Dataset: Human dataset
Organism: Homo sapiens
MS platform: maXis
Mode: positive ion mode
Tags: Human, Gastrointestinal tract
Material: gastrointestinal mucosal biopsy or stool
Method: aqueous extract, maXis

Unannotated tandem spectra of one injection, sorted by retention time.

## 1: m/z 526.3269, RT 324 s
102.068(421) 124.082(210) 133.087(1000) 144.078(176) 146.094(190)
155.099(90) 166.091(128) 168.107(76) 177.114(521) 221.140(153)

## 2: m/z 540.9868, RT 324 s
102.069(275) 124.082(219) 133.087(1000) 144.077(376) 146.094(170)
155.100(136) 166.090(220) 177.113(731) 188.104(95) 221.139(191)

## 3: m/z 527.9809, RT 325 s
102.068(286) 124.082(259) 133.087(1000) 144.077(161) 146.094(123)
177.114(452) 190.121(103) 221.141(144) 305.160(104) 437.240(115)

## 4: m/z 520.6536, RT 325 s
102.068(535) 111.073(157) 113.059(91) 117.092(99) 124.082(396)
133.087(1000) 134.090(102) 146.095(193) 155.098(162) 177.112(464)

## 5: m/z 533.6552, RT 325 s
102.068(443) 124.081(249) 131.070(50) 133.087(1000) 134.090(67)
144.078(57) 146.094(167) 155.100(93) 175.097(47) 177.113(449)

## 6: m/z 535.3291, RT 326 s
102.068(467) 111.073(63) 117.092(64) 124.081(292) 131.071(60)
133.087(1000) 134.091(94) 146.095(173) 155.099(142) 177.114(362)

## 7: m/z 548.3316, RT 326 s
102.069(253) 124.082(240) 133.087(1000) 144.077(266) 146.095(141)
155.100(108) 166.092(159) 177.114(625) 188.105(97) 221.140(154)

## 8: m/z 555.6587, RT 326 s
102.068(245) 124.082(233) 133.087(1000) 144.078(348) 146.094(183)
155.100(130) 166.091(299) 177.113(738) 221.140(209) 393.212(97)

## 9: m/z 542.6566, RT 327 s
102.068(413) 124.081(399) 133.087(1000) 144.078(246) 146.095(263)
155.100(122) 166.091(149) 177.113(687) 221.139(179) 393.214(126)

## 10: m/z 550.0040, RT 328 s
102.068(462) 111.073(65) 124.081(426) 133.087(1000) 134.090(58)
144.077(59) 146.095(200) 155.100(140) 177.113(412) 221.140(59)

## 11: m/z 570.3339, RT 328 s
102.068(108) 124.082(120) 133.087(1000) 138.033(115) 144.078(761)
166.091(638) 177.113(922) 188.104(303) 221.139(220) 232.131(144)

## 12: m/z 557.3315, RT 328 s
102.068(245) 124.082(208) 133.087(1000) 144.077(258) 146.094(264)
155.100(121) 166.091(134) 177.113(535) 221.140(138) 481.264(79)

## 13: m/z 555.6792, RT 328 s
102.068(393) 124.081(346) 133.087(1000) 134.090(107) 144.077(236)
146.095(290) 155.099(141) 166.090(114) 177.113(621) 221.140(141)

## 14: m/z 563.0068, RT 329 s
102.068(317) 124.082(254) 133.087(1000) 144.077(173) 146.094(143)
155.099(133) 166.091(116) 177.113(452) 188.105(80) 221.139(85)

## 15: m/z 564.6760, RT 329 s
102.068(378) 111.072(60) 124.081(310) 131.071(64) 133.086(1000)
144.077(96) 146.094(190) 155.099(160) 177.112(471) 221.139(83)

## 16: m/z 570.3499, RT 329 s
102.068(317) 124.081(277) 133.086(1000) 144.077(353) 146.093(220)
155.099(166) 166.090(198) 177.112(673) 221.139(139) 393.209(85)

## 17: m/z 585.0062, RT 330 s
102.068(159) 133.086(882) 138.032(177) 144.077(991) 166.091(668)
177.113(1000) 188.104(369) 210.116(168) 221.138(296) 232.129(136)

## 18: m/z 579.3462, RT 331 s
102.068(443) 124.080(393) 133.086(1000) 144.076(139) 146.093(196)
155.099(197) 166.089(111) 175.097(68) 177.111(562) 221.138(92)

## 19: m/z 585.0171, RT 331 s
102.068(287) 124.080(246) 133.086(1000) 144.076(287) 146.094(182)
155.098(151) 166.089(178) 177.112(615) 188.102(103) 221.138(158)

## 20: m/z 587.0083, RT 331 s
102.067(324) 124.081(291) 133.086(1000) 144.076(253) 146.093(198)
155.099(166) 166.089(153) 168.107(93) 177.112(684) 221.137(185)

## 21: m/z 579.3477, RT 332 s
102.067(535) 111.072(65) 124.080(333) 131.069(79) 133.085(1000)
134.089(77) 146.093(182) 155.098(163) 177.111(393) 221.135(81)

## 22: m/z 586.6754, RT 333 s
102.067(288) 124.080(323) 133.085(1000) 144.076(297) 146.092(166)
155.099(103) 166.089(141) 175.095(97) 177.111(641) 221.137(148)

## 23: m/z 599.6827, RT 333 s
102.067(279) 124.080(265) 133.085(1000) 144.076(297) 146.092(153)
155.097(146) 166.089(218) 177.111(592) 188.102(101) 221.137(162)

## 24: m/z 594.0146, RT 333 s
102.067(466) 124.080(307) 133.085(1000) 134.088(82) 144.076(84)
146.093(209) 155.098(201) 166.089(77) 177.111(447) 221.136(98)

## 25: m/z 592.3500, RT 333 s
102.067(459) 111.072(53) 124.080(314) 133.085(1000) 144.076(92)
146.093(223) 155.098(180) 168.106(50) 177.111(508) 221.137(108)

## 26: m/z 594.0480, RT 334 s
102.071(371) 124.085(318) 133.091(1000) 134.094(85) 144.083(62)
146.099(142) 155.105(170) 175.102(81) 177.119(379) 221.146(68)

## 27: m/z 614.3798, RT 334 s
102.071(202) 124.085(212) 133.091(1000) 144.082(408) 146.099(170)
155.105(124) 166.095(295) 177.118(737) 188.109(192) 221.146(215)

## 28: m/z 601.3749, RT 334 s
102.071(332) 124.085(302) 133.090(1000) 144.082(239) 146.099(195)
155.104(174) 166.095(214) 175.102(124) 177.118(603) 221.147(208)

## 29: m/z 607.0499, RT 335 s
102.071(369) 124.085(386) 133.091(1000) 144.081(124) 146.099(224)
155.104(200) 166.095(84) 177.118(559) 188.110(61) 221.146(105)

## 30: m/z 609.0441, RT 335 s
102.071(385) 124.085(313) 131.075(65) 133.091(1000) 134.095(73)
144.082(91) 146.098(182) 155.105(238) 177.118(473) 221.145(88)

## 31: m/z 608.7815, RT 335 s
102.081(407) 124.097(274) 131.086(70) 133.103(1000) 134.106(75)
146.112(228) 155.119(135) 175.118(70) 177.135(404) 221.167(60)

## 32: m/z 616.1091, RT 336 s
102.081(380) 124.097(346) 133.103(1000) 144.095(381) 146.112(162)
155.118(183) 166.111(172) 177.135(670) 188.127(102) 221.166(184)

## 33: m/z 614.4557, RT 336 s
102.081(267) 124.096(270) 133.103(1000) 144.095(401) 146.112(198)
155.119(211) 166.111(191) 177.134(728) 188.128(116) 221.166(158)

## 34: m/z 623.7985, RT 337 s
102.082(56) 124.098(47) 133.104(142) 177.136(58) 394.025(27)
476.059(28) 478.056(46) 540.081(105) 558.093(34) 622.117(1000)

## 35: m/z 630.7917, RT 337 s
102.082(283) 124.097(290) 133.104(1000) 144.096(223) 146.114(201)
155.121(173) 166.113(176) 177.136(604) 188.128(104) 221.169(178)

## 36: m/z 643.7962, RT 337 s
102.082(140) 124.097(194) 133.104(1000) 144.096(522) 146.113(177)
166.113(406) 177.136(759) 188.128(273) 210.144(118) 221.169(229)

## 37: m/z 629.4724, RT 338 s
102.081(351) 124.097(254) 133.104(1000) 134.108(160) 144.096(387)
146.114(204) 155.120(201) 166.112(213) 177.136(608) 221.168(183)

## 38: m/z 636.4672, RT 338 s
102.082(360) 124.098(337) 133.104(1000) 144.097(131) 146.114(160)
155.120(223) 166.112(88) 175.120(70) 177.136(558) 221.169(122)

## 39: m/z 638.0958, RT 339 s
102.075(426) 124.089(387) 133.095(1000) 134.097(74) 144.086(98)
146.103(214) 155.109(189) 166.101(100) 177.124(530) 221.153(96)

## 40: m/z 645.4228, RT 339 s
102.075(317) 124.089(336) 133.095(1000) 144.086(402) 146.103(199)
155.110(150) 166.101(222) 177.124(586) 188.116(110) 221.153(156)

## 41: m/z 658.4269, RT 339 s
102.075(145) 124.089(228) 133.095(1000) 144.086(742) 166.101(419)
177.124(697) 188.116(312) 210.129(186) 221.153(273) 232.144(155)

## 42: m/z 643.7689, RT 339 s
102.074(341) 124.089(304) 133.095(1000) 144.086(324) 146.104(196)
155.109(157) 166.100(271) 177.123(723) 188.115(117) 221.153(230)

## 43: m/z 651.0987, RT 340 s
102.074(379) 124.089(338) 133.095(1000) 144.086(266) 146.103(238)
155.109(176) 166.100(131) 177.124(726) 188.116(97) 221.152(124)

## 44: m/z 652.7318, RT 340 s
102.068(464) 117.092(62) 124.082(331) 133.087(1000) 144.078(70)
146.095(183) 155.100(180) 166.092(66) 177.113(474) 221.139(78)

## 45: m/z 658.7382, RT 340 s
102.068(252) 124.082(385) 133.087(1000) 144.078(299) 146.095(219)
155.100(186) 166.091(226) 177.113(690) 188.104(154) 221.140(173)

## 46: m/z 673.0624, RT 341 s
102.068(156) 133.087(1000) 144.078(569) 146.095(156) 166.091(589)
177.113(778) 188.104(353) 210.118(169) 221.138(263) 232.131(157)

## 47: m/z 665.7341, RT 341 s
102.068(295) 124.082(242) 133.086(1000) 144.078(271) 146.094(207)
155.099(187) 166.091(256) 177.113(660) 188.104(141) 221.140(204)

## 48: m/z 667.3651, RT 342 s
102.062(394) 124.074(360) 133.079(1000) 134.083(81) 144.069(95)
146.086(205) 155.090(239) 166.080(78) 177.102(531) 221.126(106)

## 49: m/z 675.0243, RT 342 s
102.062(284) 124.073(316) 133.079(1000) 144.068(309) 146.086(177)
155.090(130) 166.080(241) 177.101(664) 188.093(117) 221.126(224)

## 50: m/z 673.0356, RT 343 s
102.062(249) 124.074(293) 133.078(1000) 144.069(317) 146.085(192)
155.089(151) 166.080(184) 168.097(144) 177.102(797) 221.125(259)

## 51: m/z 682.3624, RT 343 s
102.060(345) 124.072(298) 133.076(1000) 144.066(109) 146.083(194)
155.087(167) 166.077(106) 175.082(71) 177.099(458) 221.122(115)

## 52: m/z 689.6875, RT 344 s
102.060(370) 124.072(301) 133.076(1000) 144.066(409) 146.083(215)
155.087(150) 166.078(327) 177.099(831) 188.089(131) 221.121(237)

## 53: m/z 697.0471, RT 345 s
102.062(366) 124.074(300) 133.078(1000) 134.082(74) 144.068(105)
146.085(194) 155.089(184) 166.080(100) 177.101(541) 221.124(123)

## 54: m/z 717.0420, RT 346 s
102.061(189) 124.073(185) 133.078(1000) 144.068(633) 166.080(374)
177.102(775) 188.091(300) 210.103(212) 221.125(252) 232.115(183)

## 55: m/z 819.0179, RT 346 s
110.065(259) 120.074(283) 171.103(254) 199.095(422) 221.101(226)
318.147(1000) 319.150(170) 337.178(221) 365.171(204) 436.203(196)

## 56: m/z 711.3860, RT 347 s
102.061(377) 124.073(340) 133.078(1000) 144.068(169) 146.084(239)
155.089(210) 166.080(89) 177.101(453) 188.092(103) 221.124(118)

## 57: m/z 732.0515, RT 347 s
102.061(198) 124.073(248) 133.078(1000) 144.069(468) 146.085(163)
155.089(226) 166.080(384) 177.102(653) 188.091(326) 221.125(276)

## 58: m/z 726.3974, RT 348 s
102.062(396) 117.084(83) 124.074(305) 133.078(1000) 144.068(140)
146.085(201) 155.090(270) 177.102(605) 188.092(74) 221.126(102)

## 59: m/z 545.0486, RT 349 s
102.062(496) 124.074(377) 131.061(71) 133.079(1000) 134.081(82)
144.069(99) 146.085(210) 155.090(192) 177.101(488) 221.126(74)

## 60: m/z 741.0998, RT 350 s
102.065(319) 124.079(326) 131.067(115) 133.084(1000) 144.074(145)
146.090(315) 155.096(254) 166.085(149) 177.108(645) 221.133(164)

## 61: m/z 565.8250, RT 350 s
102.065(416) 124.078(294) 133.083(1000) 134.086(65) 144.074(107)
146.091(184) 155.096(129) 166.087(76) 177.108(468) 221.133(72)

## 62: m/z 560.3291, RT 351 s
102.066(416) 124.079(375) 133.083(1000) 144.074(173) 146.090(228)
155.095(95) 166.086(100) 177.108(569) 178.111(96) 221.133(115)

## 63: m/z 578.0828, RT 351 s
102.066(458) 124.078(393) 133.083(1000) 144.074(113) 146.090(254)
155.096(172) 166.086(90) 177.108(552) 188.099(61) 221.134(81)

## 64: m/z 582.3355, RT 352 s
102.065(345) 124.078(409) 133.083(1000) 144.073(280) 146.091(204)
155.095(181) 166.086(161) 177.108(612) 188.100(104) 221.133(129)

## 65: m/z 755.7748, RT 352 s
102.066(397) 124.078(403) 131.067(157) 133.083(1000) 134.087(130)
146.091(201) 155.095(331) 168.103(128) 177.108(773) 221.131(143)

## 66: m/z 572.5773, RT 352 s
102.066(553) 124.078(461) 133.083(1000) 144.073(260) 146.091(323)
155.097(215) 166.087(182) 177.108(636) 221.134(181) 437.230(133)

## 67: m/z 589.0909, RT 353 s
102.065(455) 124.078(407) 133.083(1000) 134.086(76) 144.073(147)
146.090(258) 155.095(153) 166.087(71) 177.108(522) 221.133(85)

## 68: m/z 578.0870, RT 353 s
102.065(579) 124.078(430) 133.083(1000) 134.085(71) 144.072(63)
146.090(256) 155.095(175) 168.102(65) 177.108(458) 221.132(104)

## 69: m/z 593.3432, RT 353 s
102.065(416) 124.077(409) 133.083(1000) 144.073(231) 146.090(267)
155.095(163) 166.086(149) 168.102(122) 177.108(592) 221.132(155)

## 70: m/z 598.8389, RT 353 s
102.065(404) 124.078(346) 133.083(1000) 144.074(208) 146.090(257)
155.095(158) 166.086(176) 168.102(97) 177.108(655) 221.133(151)

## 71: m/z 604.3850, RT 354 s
102.071(431) 124.084(404) 133.090(1000) 144.081(277) 146.098(271)
155.103(154) 166.095(154) 177.117(583) 188.109(109) 221.145(161)

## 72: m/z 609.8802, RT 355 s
102.071(401) 124.084(282) 133.090(1000) 144.081(248) 146.098(268)
155.103(130) 166.095(240) 177.117(649) 188.109(92) 221.144(119)

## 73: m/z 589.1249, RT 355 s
102.071(396) 124.084(321) 131.075(73) 133.090(1000) 144.080(71)
146.098(303) 155.103(137) 177.117(496) 464.233(123) 465.236(96)

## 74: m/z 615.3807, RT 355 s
102.071(338) 124.084(286) 133.090(1000) 144.081(203) 146.098(267)
155.104(158) 166.095(159) 177.118(563) 188.110(85) 221.144(161)

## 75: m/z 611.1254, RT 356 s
102.069(463) 117.092(61) 124.082(396) 133.087(1000) 134.090(70)
144.077(67) 146.095(250) 155.100(167) 177.113(486) 221.140(74)

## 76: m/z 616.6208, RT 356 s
102.068(416) 124.082(413) 133.087(1000) 144.078(265) 146.095(291)
155.101(132) 166.091(154) 168.108(101) 177.113(653) 221.140(171)

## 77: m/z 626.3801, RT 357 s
102.069(449) 124.082(354) 133.087(1000) 144.078(280) 146.095(225)
155.100(140) 166.091(156) 177.114(582) 221.140(150) 623.037(215)

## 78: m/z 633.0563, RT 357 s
102.055(354) 124.066(311) 133.070(1000) 134.073(64) 144.059(116)
146.076(230) 155.080(152) 166.069(92) 177.091(482) 221.111(86)

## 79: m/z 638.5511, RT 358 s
102.056(299) 124.066(325) 133.070(1000) 144.059(251) 146.076(271)
155.080(133) 166.069(177) 177.091(517) 188.080(117) 221.111(112)

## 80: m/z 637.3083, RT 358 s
102.056(385) 124.066(395) 133.070(1000) 144.059(263) 146.076(270)
155.080(140) 166.070(135) 168.086(110) 177.091(543) 221.112(152)

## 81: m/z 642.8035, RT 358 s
102.055(390) 124.066(367) 133.070(1000) 134.073(79) 144.059(121)
146.076(240) 155.080(171) 168.086(76) 177.091(496) 221.111(116)

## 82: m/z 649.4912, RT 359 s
102.045(356) 124.053(321) 133.057(1000) 144.045(244) 146.061(232)
155.064(131) 166.053(191) 168.069(106) 177.073(616) 221.089(150)

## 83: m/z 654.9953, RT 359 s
102.045(364) 124.053(365) 133.056(1000) 144.044(129) 146.061(223)
155.064(145) 166.053(119) 168.069(82) 177.073(506) 221.089(122)

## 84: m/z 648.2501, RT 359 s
102.045(407) 124.053(354) 133.056(1000) 144.045(251) 146.061(292)
155.064(164) 166.053(170) 168.068(116) 177.073(541) 221.088(125)

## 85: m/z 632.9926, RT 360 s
102.045(424) 124.053(322) 131.041(72) 133.056(1000) 134.060(82)
144.046(62) 146.061(241) 155.063(238) 177.072(443) 221.087(98)

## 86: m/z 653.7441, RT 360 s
102.045(461) 124.053(366) 133.057(1000) 134.059(58) 144.044(71)
146.061(214) 155.065(166) 168.068(73) 177.073(492) 221.089(71)

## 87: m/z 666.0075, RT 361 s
102.046(407) 124.054(352) 133.057(1000) 134.061(54) 144.045(66)
146.062(221) 155.065(150) 168.070(64) 177.074(488) 221.090(84)

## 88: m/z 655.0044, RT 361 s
102.045(409) 117.065(64) 124.054(398) 133.057(1000) 134.060(83)
146.061(252) 155.065(207) 168.070(60) 177.074(499) 221.090(79)

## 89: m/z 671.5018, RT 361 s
102.046(309) 124.054(347) 133.057(1000) 144.045(234) 146.061(262)
155.065(151) 166.053(169) 168.070(103) 177.074(520) 221.090(162)

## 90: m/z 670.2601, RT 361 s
102.046(453) 124.054(401) 133.057(1000) 144.045(214) 146.062(281)
155.065(179) 166.054(175) 168.070(108) 177.073(615) 221.090(164)

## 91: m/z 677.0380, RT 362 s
102.050(437) 124.058(428) 131.046(63) 133.062(1000) 134.065(66)
146.067(194) 155.071(159) 175.064(54) 177.080(431) 221.098(63)

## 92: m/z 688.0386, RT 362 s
102.049(418) 124.058(380) 133.062(1000) 134.065(79) 144.051(113)
146.067(267) 155.071(198) 168.076(101) 177.080(725) 221.098(128)

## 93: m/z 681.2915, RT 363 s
102.049(396) 124.058(439) 133.062(1000) 144.050(268) 146.067(267)
155.071(194) 166.060(158) 168.076(139) 177.080(617) 221.097(135)

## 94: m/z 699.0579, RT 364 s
102.051(481) 117.072(63) 124.060(403) 131.048(62) 133.064(1000)
146.070(252) 155.073(169) 168.079(64) 177.083(503) 221.102(118)

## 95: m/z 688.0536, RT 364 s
102.051(433) 124.060(419) 131.049(77) 133.064(1000) 146.069(292)
155.073(188) 168.079(72) 177.083(453) 199.092(65) 221.101(116)

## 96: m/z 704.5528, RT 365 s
102.051(365) 124.060(346) 133.064(1000) 144.053(249) 146.069(261)
155.073(146) 166.062(144) 168.079(130) 177.083(557) 221.101(133)

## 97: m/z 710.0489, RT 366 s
102.049(456) 124.058(408) 131.045(56) 133.061(1000) 146.066(270)
155.070(199) 168.075(80) 175.063(60) 177.079(449) 221.097(87)

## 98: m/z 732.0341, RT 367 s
102.046(430) 117.066(56) 124.054(408) 133.057(1000) 146.062(243)
155.065(185) 168.070(79) 175.057(59) 177.074(510) 221.090(102)

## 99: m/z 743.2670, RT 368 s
102.077(476) 124.092(416) 133.098(1000) 146.107(262) 155.113(194)
168.121(84) 175.112(69) 177.128(543) 199.142(60) 221.158(94)

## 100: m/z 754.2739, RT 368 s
102.077(416) 124.092(397) 133.098(1000) 146.107(294) 155.113(196)
168.122(104) 175.111(66) 177.128(576) 199.142(73) 221.158(108)

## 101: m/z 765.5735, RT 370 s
102.116(409) 117.147(71) 124.139(391) 133.149(1000) 146.162(284)
155.172(224) 168.185(98) 177.196(584) 199.218(71) 221.242(117)

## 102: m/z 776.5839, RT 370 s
102.116(471) 124.139(412) 133.149(1000) 146.162(297) 155.172(198)
168.186(95) 175.178(77) 177.195(638) 199.218(64) 221.242(111)

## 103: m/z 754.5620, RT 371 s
102.116(422) 117.146(110) 124.139(440) 133.149(1000) 146.162(360)
155.171(190) 168.185(121) 177.195(585) 199.218(117) 221.241(107)

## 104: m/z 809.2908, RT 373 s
102.074(380) 124.089(367) 131.079(65) 133.095(1000) 146.103(296)
155.108(171) 168.117(91) 175.107(67) 177.123(508) 221.152(110)

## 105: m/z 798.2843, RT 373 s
102.074(404) 124.088(395) 133.095(1000) 146.103(350) 155.108(231)
168.117(111) 175.107(84) 177.123(568) 199.137(79) 221.152(133)

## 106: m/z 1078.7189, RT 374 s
102.074(209) 124.089(294) 133.095(1000) 146.103(266) 155.108(180)
175.107(142) 177.123(750) 199.137(117) 221.151(194) 265.181(112)

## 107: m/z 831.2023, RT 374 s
102.062(424) 124.073(394) 133.078(1000) 146.085(282) 155.089(192)
168.096(102) 175.085(70) 177.101(603) 199.113(78) 221.125(132)

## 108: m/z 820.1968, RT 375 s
102.062(392) 124.073(411) 133.078(1000) 134.081(73) 146.085(323)
155.089(200) 168.096(106) 175.085(74) 177.101(501) 221.125(101)

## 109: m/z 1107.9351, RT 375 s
102.061(169) 124.073(244) 131.062(112) 133.078(1000) 146.084(210)
155.089(141) 168.096(108) 175.085(127) 177.101(638) 221.124(209)

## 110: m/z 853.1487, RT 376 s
102.054(428) 117.075(80) 124.064(401) 131.052(76) 133.068(1000)
146.074(325) 155.077(205) 168.084(109) 177.088(595) 221.107(119)

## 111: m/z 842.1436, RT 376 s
102.054(327) 124.063(401) 131.052(73) 133.068(1000) 146.073(312)
155.078(178) 168.083(115) 177.088(553) 199.098(78) 221.107(113)

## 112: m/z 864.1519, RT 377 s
102.054(326) 124.064(340) 133.068(1000) 146.074(272) 155.077(185)
168.083(103) 175.072(80) 177.088(540) 199.097(88) 221.107(151)

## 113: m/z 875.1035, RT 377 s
102.048(300) 117.068(75) 124.056(330) 133.060(1000) 146.064(266)
155.068(200) 168.073(118) 177.077(556) 199.085(77) 221.094(149)

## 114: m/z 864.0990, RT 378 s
102.047(411) 117.067(85) 124.056(369) 133.059(1000) 146.064(301)
155.068(189) 168.072(124) 177.076(478) 199.084(90) 221.093(154)

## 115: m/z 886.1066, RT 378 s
102.047(313) 124.056(361) 133.060(1000) 146.064(277) 155.068(178)
168.073(115) 175.061(87) 177.076(581) 199.085(87) 221.094(144)

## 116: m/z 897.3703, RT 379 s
102.048(298) 117.068(87) 124.057(414) 133.061(1000) 146.065(317)
155.069(214) 168.074(126) 175.062(96) 177.078(700) 221.095(145)

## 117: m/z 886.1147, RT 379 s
102.048(334) 124.057(374) 133.060(1000) 146.065(324) 155.068(201)
168.074(101) 175.062(84) 177.078(575) 199.086(85) 221.095(127)

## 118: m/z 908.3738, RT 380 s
102.048(289) 117.068(72) 124.057(335) 133.061(1000) 146.065(274)
155.069(177) 168.074(122) 175.062(109) 177.078(589) 221.096(159)
